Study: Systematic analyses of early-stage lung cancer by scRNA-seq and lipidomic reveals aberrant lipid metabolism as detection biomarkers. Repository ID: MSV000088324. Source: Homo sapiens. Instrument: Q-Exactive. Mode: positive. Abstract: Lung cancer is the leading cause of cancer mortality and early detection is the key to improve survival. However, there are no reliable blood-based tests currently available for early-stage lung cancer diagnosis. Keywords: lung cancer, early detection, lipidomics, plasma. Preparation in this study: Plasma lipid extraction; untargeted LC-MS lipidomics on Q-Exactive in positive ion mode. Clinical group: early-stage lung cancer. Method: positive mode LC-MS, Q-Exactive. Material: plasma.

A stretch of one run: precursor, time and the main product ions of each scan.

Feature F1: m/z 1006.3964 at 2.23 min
495.1914: 100%
195.0420: 48%
439.1286: 29%
83.0499: 16%
496.1961: 13%
181.0263: 10%
313.1201: 7%
369.1815: 6%
189.0312: 5%
165.0316: 5%
91.9287: 4%

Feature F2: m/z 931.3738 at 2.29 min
517.1736: 100%
437.1932: 18%
518.1766: 16%

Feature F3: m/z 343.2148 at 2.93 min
59.0612: 100%
301.1415: 27%
302.1448: 13%

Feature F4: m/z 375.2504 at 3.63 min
375.2510: 100%
132.1021: 2%
150.1127: 1%
249.1095: 1%
91.9298: 1%
70.0658: 1%
59.0610: 1%
88.0762: 1%

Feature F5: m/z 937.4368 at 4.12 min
659.2875: 100%
301.1415: 96%
660.2927: 26%
91.9293: 9%
302.1447: 8%

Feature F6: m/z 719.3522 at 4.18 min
659.2883: 100%
83.0611: 79%
660.2931: 29%
259.1692: 22%
91.9328: 4%

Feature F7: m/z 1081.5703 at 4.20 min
409.2929: 100%
445.2694: 95%
410.2966: 17%
446.2717: 13%
184.0735: 12%
91.9336: 10%
91.9277: 9%
409.2400: 5%
445.2100: 4%

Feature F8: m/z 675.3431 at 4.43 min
675.3405: 100%
91.9294: 34%
267.1237: 10%
89.0604: 8%
489.8693: 7%
174.1410: 7%
142.1780: 7%
466.9751: 6%
163.1100: 6%
106.0567: 6%

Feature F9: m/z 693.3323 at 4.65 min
59.0612: 100%
693.3301: 97%
487.1625: 16%
109.0288: 10%
91.9335: 10%
189.0305: 5%
73.0291: 4%

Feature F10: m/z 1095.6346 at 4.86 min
427.3036: 100%
691.3144: 42%
428.3066: 14%
692.3171: 13%
184.0739: 12%

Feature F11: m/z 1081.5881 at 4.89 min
691.3139: 100%
184.0739: 19%
692.3188: 19%
86.0969: 5%

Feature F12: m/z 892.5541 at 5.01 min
219.1017: 100%
259.1695: 74%
163.0390: 56%
203.1071: 17%
184.0742: 10%
104.1072: 8%
260.1722: 5%

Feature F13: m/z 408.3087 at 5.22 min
81.0192: 100%
250.1779: 82%
94.0269: 44%
221.1752: 34%
266.1728: 25%
236.1622: 16%
178.1205: 13%
164.1047: 13%
206.1518: 11%
150.0891: 11%
108.0425: 10%
89.0604: 10%
251.1810: 10%
136.0738: 8%
192.1362: 8%
222.1802: 7%
362.3030: 7%
406.2930: 6%

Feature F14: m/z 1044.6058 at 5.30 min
184.0735: 100%
250.1778: 84%
221.1751: 44%
659.2874: 44%
81.0192: 41%
408.3085: 35%
266.1725: 32%
94.0269: 23%
713.5125: 22%
86.0971: 21%
362.3019: 16%
236.1619: 16%
125.0000: 13%
714.5150: 11%
406.2932: 11%
91.9295: 9%
660.2930: 9%
222.1817: 9%

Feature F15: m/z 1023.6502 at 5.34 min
184.0737: 100%
259.1693: 27%
86.0970: 22%
949.5720: 8%
987.5333: 8%
125.0000: 7%
203.1058: 7%
724.2982: 6%
91.9306: 6%
322.2826: 5%
209.1795: 5%
349.1621: 5%
119.8379: 5%
71.8909: 5%

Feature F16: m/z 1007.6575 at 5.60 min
184.0737: 100%
86.0972: 23%
125.0001: 13%
91.9305: 6%

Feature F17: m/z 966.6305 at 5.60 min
259.1693: 100%
203.1068: 20%
184.0735: 14%
260.1728: 12%

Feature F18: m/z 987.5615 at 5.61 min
987.5612: 100%
184.0737: 77%
86.0971: 23%
125.0003: 8%
91.9282: 8%
697.5078: 6%
91.9344: 6%
952.5109: 3%

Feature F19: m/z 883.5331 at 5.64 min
883.5383: 100%
184.0737: 82%
91.9320: 28%
219.1743: 22%
86.0969: 21%
789.8293: 4%
88.1126: 4%
146.0336: 4%
674.7704: 3%

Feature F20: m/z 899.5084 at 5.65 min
184.0735: 100%
899.5095: 43%
86.0971: 20%
91.9297: 7%
124.9999: 6%

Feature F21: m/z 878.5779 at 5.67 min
163.1118: 100%
527.3030: 67%
184.0728: 65%
415.1743: 62%
219.1745: 50%
107.0496: 48%
471.2371: 44%
83.0498: 32%
637.2966: 29%
693.3577: 26%
149.0602: 22%
91.9286: 16%
86.0970: 14%
731.4119: 13%
91.9340: 12%
528.3055: 10%
749.4251: 9%
619.2854: 8%

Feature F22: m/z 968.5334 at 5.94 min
184.0737: 100%
86.0972: 21%
968.5336: 16%
125.0004: 11%
91.9288: 5%

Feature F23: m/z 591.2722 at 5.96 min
59.0613: 100%
533.2203: 25%
217.0010: 24%
156.0114: 23%
197.0381: 18%
138.0011: 15%
138.9845: 12%
158.0078: 12%
139.9975: 12%
180.0115: 11%
199.0347: 11%
140.9813: 9%
215.0041: 9%
158.9474: 8%
179.0269: 5%
91.9285: 5%
156.9507: 5%
181.0238: 5%

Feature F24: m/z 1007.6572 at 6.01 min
184.0738: 100%
86.0973: 21%
125.0001: 12%
219.1013: 7%
91.9336: 6%
91.9279: 6%

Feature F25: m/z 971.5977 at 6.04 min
184.0736: 100%
897.5126: 61%
898.5150: 32%
86.0971: 22%
858.4534: 14%
125.0001: 10%
219.1752: 10%
869.5226: 8%
915.5219: 8%
185.0770: 7%
857.4449: 7%
859.4540: 7%
896.4951: 6%

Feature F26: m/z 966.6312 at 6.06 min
259.1694: 100%
219.1017: 92%
163.0392: 55%
184.0735: 38%
203.1066: 23%
219.1745: 20%
91.9316: 12%
260.1731: 10%
220.1049: 10%
163.1120: 9%
86.0969: 6%
149.0598: 6%
745.3911: 5%
542.2840: 5%
356.1848: 5%

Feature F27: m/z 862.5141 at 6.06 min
184.0736: 100%
86.0971: 19%
862.5095: 11%
125.0001: 10%
185.0775: 4%

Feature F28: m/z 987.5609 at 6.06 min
184.0738: 100%
913.4890: 47%
86.0972: 35%
914.4971: 23%
124.9999: 18%
987.5562: 14%
91.9324: 14%
912.4686: 5%
185.0782: 4%

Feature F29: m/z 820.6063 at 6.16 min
184.0736: 100%
86.0971: 20%
125.0001: 11%
802.6000: 7%
784.5905: 6%

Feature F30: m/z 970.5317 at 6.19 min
184.0736: 100%
86.0971: 21%
970.5341: 16%
125.0001: 12%
185.0775: 8%

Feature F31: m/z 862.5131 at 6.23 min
184.0736: 100%
86.0971: 19%
862.5153: 13%
124.9999: 11%
91.9325: 6%
60.0815: 4%

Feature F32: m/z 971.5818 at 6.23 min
184.0736: 100%
971.5836: 31%
86.0971: 19%
125.0002: 12%
938.5871: 10%
185.0775: 9%
91.9314: 7%
369.2047: 6%
939.5967: 5%

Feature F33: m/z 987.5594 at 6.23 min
184.0735: 100%
987.5635: 91%
86.0971: 23%
954.5715: 22%
124.9998: 12%
955.5699: 9%

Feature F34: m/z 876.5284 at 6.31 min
184.0736: 100%
86.0971: 21%
876.5215: 12%
124.9998: 9%

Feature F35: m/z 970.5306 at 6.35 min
184.0736: 100%
970.5317: 21%
86.0971: 20%
125.0000: 13%
185.0775: 5%

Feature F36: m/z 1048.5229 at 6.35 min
184.0736: 100%
86.0971: 23%
125.0001: 16%
1048.5222: 16%
91.9294: 8%
185.0773: 5%

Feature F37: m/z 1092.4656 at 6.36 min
184.0736: 100%
86.0971: 31%
1092.4680: 25%
125.0000: 13%
91.9342: 11%
91.9279: 9%
1056.4688: 8%
198.0895: 5%

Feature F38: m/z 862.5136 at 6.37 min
184.0736: 100%
86.0971: 19%
862.5116: 11%
125.0000: 10%

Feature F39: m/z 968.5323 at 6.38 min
184.0736: 100%
968.5344: 22%
86.0971: 21%
125.0001: 13%
185.0777: 4%
259.1693: 4%

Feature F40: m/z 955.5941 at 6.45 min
955.5932: 100%
184.0736: 91%
86.0970: 23%
125.0002: 10%
219.1745: 8%
369.2051: 7%
91.9295: 7%
185.0777: 5%
677.4064: 4%
301.1800: 4%

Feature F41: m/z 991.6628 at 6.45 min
184.0737: 100%
86.0970: 29%
125.0003: 12%
699.5157: 6%

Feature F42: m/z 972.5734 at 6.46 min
184.0736: 100%
972.5681: 61%
86.0971: 25%
125.0002: 13%
185.0773: 9%

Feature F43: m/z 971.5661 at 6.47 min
971.5634: 100%
184.0736: 96%
86.0971: 23%
125.0001: 13%
185.0768: 6%
107.9539: 4%

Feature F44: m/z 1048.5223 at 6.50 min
184.0736: 100%
86.0971: 22%
125.0000: 16%
1048.5255: 15%
185.0770: 6%

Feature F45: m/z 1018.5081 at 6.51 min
184.0736: 100%
84.9119: 81%
1018.5052: 30%
86.0971: 24%
86.9093: 22%
125.0001: 17%
185.0775: 5%

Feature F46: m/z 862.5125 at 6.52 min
184.0736: 100%
86.0971: 18%
862.5148: 13%
125.0001: 11%

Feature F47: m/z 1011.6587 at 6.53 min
184.0736: 100%
86.0970: 31%
697.3651: 30%
755.4186: 23%
953.6066: 21%
715.3737: 18%
499.1796: 12%
698.3655: 12%
125.0002: 10%
377.2160: 9%
1011.6592: 9%
954.5924: 9%
138.9844: 9%
721.5000: 8%
317.1450: 7%
716.3705: 7%
756.4166: 6%
319.1428: 6%

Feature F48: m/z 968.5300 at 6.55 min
184.0736: 100%
86.0971: 19%
968.5337: 19%
125.0002: 11%
185.0773: 4%

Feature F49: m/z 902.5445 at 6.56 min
184.0736: 100%
86.0971: 21%
125.0001: 11%
902.5482: 9%
185.0768: 5%

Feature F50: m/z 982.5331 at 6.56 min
184.0736: 100%
86.0971: 18%
125.0000: 10%
982.5355: 7%
185.0771: 5%

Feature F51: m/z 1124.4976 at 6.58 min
184.0735: 100%
86.0971: 22%
1124.4961: 17%
125.0001: 14%
1088.5104: 6%
185.0771: 5%

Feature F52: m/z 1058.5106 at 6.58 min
184.0737: 100%
86.0971: 24%
125.0001: 13%
1058.5138: 12%
185.0772: 5%
1022.5415: 4%

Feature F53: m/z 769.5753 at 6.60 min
769.5743: 100%
329.2430: 21%
429.2771: 14%
463.3225: 8%
184.0737: 5%
503.3129: 4%
428.2811: 3%
330.2471: 3%
91.9343: 3%
430.2816: 2%
91.9280: 2%
59.0612: 2%
163.0155: 2%
485.3039: 2%
343.2605: 2%
464.3216: 1%

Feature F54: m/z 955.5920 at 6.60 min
184.0736: 100%
955.5953: 25%
86.0971: 17%
125.0002: 10%
185.0770: 5%

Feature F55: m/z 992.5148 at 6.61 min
184.0736: 100%
86.0971: 31%
992.5178: 28%
125.0002: 14%
699.5159: 13%
185.0775: 8%
700.5176: 7%
146.9820: 4%

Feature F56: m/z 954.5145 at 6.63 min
184.0736: 100%
86.0971: 21%
954.5141: 14%
125.0001: 12%
185.0774: 4%

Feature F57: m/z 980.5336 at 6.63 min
184.0737: 100%
86.0971: 21%
125.0002: 11%
980.5342: 10%
912.5313: 6%
944.5545: 6%

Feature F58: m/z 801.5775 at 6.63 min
341.2367: 100%
443.2682: 43%
359.2473: 30%
323.2253: 26%
342.2399: 10%
415.2734: 9%
397.2623: 7%
444.2726: 7%
184.0735: 7%
755.5768: 5%
663.5224: 4%

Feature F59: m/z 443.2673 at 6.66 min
84.9119: 100%
341.2365: 26%
382.3014: 13%
359.2490: 9%
323.2257: 7%
71.0863: 6%
342.2400: 5%
59.0611: 4%
383.3053: 4%

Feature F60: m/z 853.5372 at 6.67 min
495.2330: 100%
184.0737: 46%
341.2370: 28%
246.9796: 25%
228.9678: 21%
496.2360: 16%
86.0971: 12%
149.0124: 10%
359.2456: 10%
172.9528: 8%
131.0018: 6%
853.5458: 6%
91.9289: 6%
323.2260: 5%
154.9416: 5%
